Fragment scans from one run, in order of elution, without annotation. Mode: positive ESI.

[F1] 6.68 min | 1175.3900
(407.1134 : 100)
(791.2349 : 62)
(985.2996 : 55)
(796.2111 : 51)
(401.1020 : 43)
(796.7111 : 38)
(985.7903 : 37)
(797.2109 : 34)

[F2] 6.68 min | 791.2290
(407.1107 : 100)
(791.2327 : 39)
(408.1154 : 10)

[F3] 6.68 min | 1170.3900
(791.2313 : 100)
(791.7335 : 49)
(792.2354 : 36)
(980.7885 : 25)
(981.2878 : 21)
(407.1117 : 13)
(981.7888 : 11)
(980.2858 : 11)
(792.7348 : 9)
(982.2859 : 5)
(981.7598 : 4)

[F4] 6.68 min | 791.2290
(407.1107 : 100)
(791.2330 : 32)
(408.1148 : 12)

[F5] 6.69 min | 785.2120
(785.2170 : 100)
(703.1392 : 32)
(621.0555 : 8)
(704.1398 : 7)
(621.0782 : 4)
(423.0971 : 2)
(704.1624 : 2)
(538.9803 : 2)
(385.1332 : 1)

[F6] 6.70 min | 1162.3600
(718.1047 : 100)
(636.0263 : 46)
(791.2347 : 41)
(791.7341 : 25)
(973.2923 : 20)
(380.1812 : 19)
(1162.3701 : 18)
(407.1109 : 18)
(973.7999 : 17)
(783.2420 : 17)
(719.1052 : 17)
(972.8011 : 15)
(785.2146 : 15)
(792.2264 : 14)
(1080.2546 : 14)
(792.7244 : 13)
(1081.2524 : 12)
(974.2900 : 11)
(769.2625 : 11)
(637.0275 : 11)
(801.1976 : 10)
(791.2625 : 10)

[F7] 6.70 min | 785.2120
(785.2168 : 100)
(703.1393 : 30)
(704.1363 : 11)
(621.0614 : 9)
(423.0867 : 3)
(538.9848 : 3)
(705.1465 : 2)
(622.0707 : 2)
(438.8960 : 2)
(494.9872 : 2)
(385.1314 : 2)
(398.1847 : 2)
(220.9787 : 1)

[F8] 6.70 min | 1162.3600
(718.1073 : 100)
(719.1056 : 41)
(791.7275 : 38)
(636.0255 : 36)
(785.2304 : 28)
(1081.2413 : 22)
(1162.3583 : 20)
(407.1123 : 20)
(783.2446 : 18)
(792.2214 : 15)
(973.3115 : 15)
(972.8203 : 15)
(380.1833 : 14)
(771.2586 : 12)
(972.7844 : 12)
(791.2167 : 12)
(784.2429 : 12)
(637.0282 : 12)
(553.9506 : 11)
(973.7883 : 11)
(801.1862 : 9)
(791.2411 : 8)

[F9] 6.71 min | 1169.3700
(791.2339 : 100)
(980.7902 : 40)
(980.2803 : 33)
(791.7330 : 29)
(981.2902 : 26)
(407.1122 : 12)
(792.2387 : 10)
(972.8116 : 5)
(807.2079 : 5)
(792.2122 : 5)
(790.2288 : 4)

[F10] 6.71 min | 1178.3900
(799.2184 : 100)
(799.7118 : 65)
(803.1843 : 61)
(989.2719 : 46)
(800.2220 : 41)
(988.7723 : 40)
(1175.3528 : 30)
(989.2455 : 29)
(799.7474 : 24)
(1106.2340 : 22)
(1170.3564 : 22)
(801.1957 : 18)
(989.2962 : 16)
(407.1118 : 16)
(955.7074 : 15)
(806.1953 : 15)
(1175.3817 : 14)
(805.1985 : 13)
(405.0919 : 13)
(793.2488 : 13)
(699.1053 : 12)
(794.2614 : 12)

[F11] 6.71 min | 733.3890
(733.3981 : 100)
(407.1245 : 2)
(407.1131 : 2)
(717.0792 : 1)
(632.8851 : 1)
(220.9809 : 1)
(469.0960 : 1)
(545.3192 : 1)
(490.2696 : 1)
(133.0828 : 1)
(616.2283 : 1)
(593.1957 : 1)
(298.2785 : 1)
(643.6496 : 1)
(161.0884 : 1)
(655.3337 : 1)
(207.0636 : 1)
(570.9853 : 1)
(373.2086 : 1)
(716.2410 : 1)
(553.3432 : 1)
(543.2745 : 1)

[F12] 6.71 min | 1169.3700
(791.2328 : 100)
(980.2848 : 36)
(791.7339 : 29)
(980.7881 : 27)
(981.2861 : 17)
(407.1187 : 7)
(981.7811 : 5)
(792.2419 : 5)

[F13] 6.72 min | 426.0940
(220.9722 : 100)
(202.9632 : 72)
(114.0918 : 22)
(220.9839 : 17)
(221.9729 : 6)
(100.1132 : 6)
(114.1006 : 5)
(196.1720 : 5)

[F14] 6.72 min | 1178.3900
(799.2103 : 100)
(989.2723 : 48)
(1175.3746 : 28)
(1170.3513 : 26)
(989.7640 : 25)
(817.4227 : 24)
(799.7329 : 23)
(1175.3370 : 22)
(989.7997 : 21)
(803.1937 : 19)
(800.2034 : 18)
(990.2647 : 18)
(526.5413 : 17)
(804.1964 : 17)
(1172.3527 : 16)
(801.2004 : 15)
(423.0861 : 15)
(1176.3457 : 15)
(990.3002 : 14)
(799.6935 : 12)
(1082.3303 : 11)
(791.2347 : 10)

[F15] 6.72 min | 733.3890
(733.3986 : 100)
(715.3078 : 3)
(717.3495 : 3)
(493.2047 : 3)
(351.2123 : 2)
(693.8632 : 2)
(543.2416 : 2)
(149.0224 : 1)
(693.1702 : 1)
(715.3351 : 1)
(197.1694 : 1)
(564.7897 : 1)
(568.9926 : 1)
(499.7811 : 1)
(553.2878 : 1)
(611.2568 : 1)
(652.2341 : 1)
(634.1284 : 1)
(466.3651 : 1)
(465.0739 : 1)
(519.2163 : 1)
(553.8603 : 1)

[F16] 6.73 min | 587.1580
(207.0665 : 100)
(149.0260 : 23)
(277.0748 : 20)
(189.0548 : 13)
(149.0192 : 13)
(247.0952 : 13)
(157.0514 : 12)
(247.1059 : 12)
(413.1286 : 11)
(305.0732 : 8)
(248.1005 : 6)
(114.0944 : 5)
(246.1590 : 5)
(208.0643 : 5)
(516.4099 : 4)
(184.0857 : 4)

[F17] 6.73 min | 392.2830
(310.2419 : 100)
(292.2311 : 47)
(149.0249 : 45)
(114.0988 : 26)
(149.0356 : 23)
(256.1006 : 20)
(333.1613 : 20)
(310.2596 : 19)
(311.2503 : 19)
(100.1113 : 17)
(196.1759 : 16)
(176.1566 : 15)
(293.2274 : 15)
(186.9783 : 14)
(223.1119 : 13)
(182.1584 : 13)
(184.1663 : 13)
(177.0909 : 12)
(351.2357 : 12)
(292.2204 : 12)
(296.2397 : 12)
(220.1833 : 11)

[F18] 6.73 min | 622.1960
(207.0662 : 100)
(265.1053 : 38)
(265.1156 : 20)
(587.1802 : 12)
(208.0688 : 9)
(149.0254 : 8)

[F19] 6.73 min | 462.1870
(247.0985 : 100)
(207.0640 : 98)
(207.0717 : 73)
(189.0536 : 69)
(462.1913 : 69)
(114.0919 : 68)
(416.2455 : 62)
(149.0235 : 56)
(215.1424 : 51)
(149.0308 : 46)
(348.2911 : 46)
(248.0992 : 46)
(100.0748 : 46)
(247.0600 : 46)
(419.2549 : 44)
(381.3149 : 42)
(249.1061 : 40)
(98.0211 : 40)
(196.1733 : 34)
(163.0804 : 34)
(172.9816 : 34)
(333.1709 : 33)

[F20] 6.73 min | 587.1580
(207.0644 : 100)
(149.0251 : 53)
(189.0579 : 26)
(247.0983 : 25)
(207.0768 : 19)
(413.1251 : 13)
(355.0843 : 11)
(277.0743 : 11)
(157.0495 : 10)
(265.1058 : 9)
(208.0668 : 8)
(297.0549 : 8)
(421.1562 : 5)
(404.9762 : 5)
(579.9566 : 5)
(335.1109 : 5)
(265.1190 : 4)

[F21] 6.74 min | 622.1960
(207.0652 : 100)
(265.1087 : 57)
(149.0253 : 9)
(381.1191 : 8)
(587.1799 : 6)
(208.0760 : 6)
(266.1072 : 5)
(247.0953 : 4)

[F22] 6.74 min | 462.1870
(149.0236 : 100)
(247.0979 : 98)
(98.0286 : 78)
(189.0522 : 65)
(196.1822 : 64)
(114.0957 : 54)
(150.0232 : 54)
(256.1559 : 50)
(207.0660 : 48)
(208.0670 : 41)
(213.1996 : 41)
(191.0898 : 40)
(229.0509 : 40)
(462.1815 : 40)
(445.2260 : 38)
(215.1270 : 37)
(445.2012 : 35)
(268.2166 : 34)
(421.1647 : 34)
(338.1346 : 33)
(248.0682 : 32)
(288.1636 : 32)

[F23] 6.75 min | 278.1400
(201.0466 : 100)
(150.0918 : 77)
(232.1695 : 9)
(260.1663 : 8)
(178.0870 : 8)
(151.0941 : 6)
(173.0514 : 6)

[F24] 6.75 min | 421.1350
(149.0233 : 100)
(403.1451 : 89)
(207.0649 : 68)
(277.0627 : 57)
(328.1650 : 51)
(238.2133 : 49)
(129.0577 : 46)
(363.1220 : 41)
(333.1595 : 40)
(157.0605 : 40)
(163.0797 : 33)
(165.0553 : 33)
(238.2379 : 30)
(189.0521 : 30)
(238.2273 : 29)
(167.1254 : 28)
(112.1115 : 28)
(297.1614 : 28)
(381.1639 : 28)
(99.0446 : 27)
(196.1721 : 27)
(276.1269 : 27)

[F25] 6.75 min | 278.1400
(201.0468 : 100)
(150.0908 : 30)
(178.0900 : 5)
(232.1721 : 5)
(105.0343 : 5)
(150.1030 : 4)

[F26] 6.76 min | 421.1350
(238.2181 : 100)
(403.1532 : 79)
(208.0703 : 70)
(220.1401 : 70)
(210.1518 : 53)
(207.0614 : 52)
(227.1798 : 51)
(245.2040 : 48)
(344.2631 : 47)
(345.1259 : 46)
(197.1324 : 45)
(375.7885 : 45)
(149.0302 : 42)
(255.1528 : 42)
(247.1119 : 41)
(385.2002 : 40)
(98.0630 : 38)
(249.0659 : 38)
(330.1526 : 38)
(403.2623 : 37)
(149.0242 : 37)
(115.0968 : 36)

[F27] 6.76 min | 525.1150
(453.1155 : 100)
(265.1071 : 48)
(305.0999 : 21)
(229.0476 : 21)
(454.1208 : 17)
(247.0573 : 15)
(149.0225 : 13)
(207.0636 : 8)
(301.0739 : 5)
(266.1107 : 5)
(207.0760 : 4)

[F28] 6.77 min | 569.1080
(229.0502 : 100)
(413.1302 : 50)
(207.0674 : 36)
(149.0223 : 23)
(413.1115 : 21)
(453.1330 : 19)
(265.1072 : 15)
(511.1662 : 14)
(435.1037 : 14)
(453.1171 : 11)
(230.0499 : 10)
(183.0720 : 9)
(281.0548 : 8)
(208.0739 : 8)
(189.0571 : 8)
(426.2932 : 7)
(395.0773 : 7)
(487.1611 : 6)
(317.0880 : 6)
(214.1516 : 5)
(512.1683 : 5)
(563.0532 : 5)

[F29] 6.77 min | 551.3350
(287.1707 : 100)
(287.1839 : 48)
(288.1799 : 21)
(265.1051 : 7)
(327.1486 : 5)
(100.1200 : 4)

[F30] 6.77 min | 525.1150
(453.1155 : 100)
(265.1078 : 58)
(305.1002 : 26)
(454.1206 : 22)
(229.0477 : 22)
(247.0597 : 16)
(149.0227 : 14)
(207.0647 : 11)
(279.0881 : 6)
(207.0756 : 4)

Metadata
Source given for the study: cover crops
Preparation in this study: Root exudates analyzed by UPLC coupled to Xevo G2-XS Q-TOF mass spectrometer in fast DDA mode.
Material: root exudate
Title: CoverCrop RootExudates LCMS/MS DDA
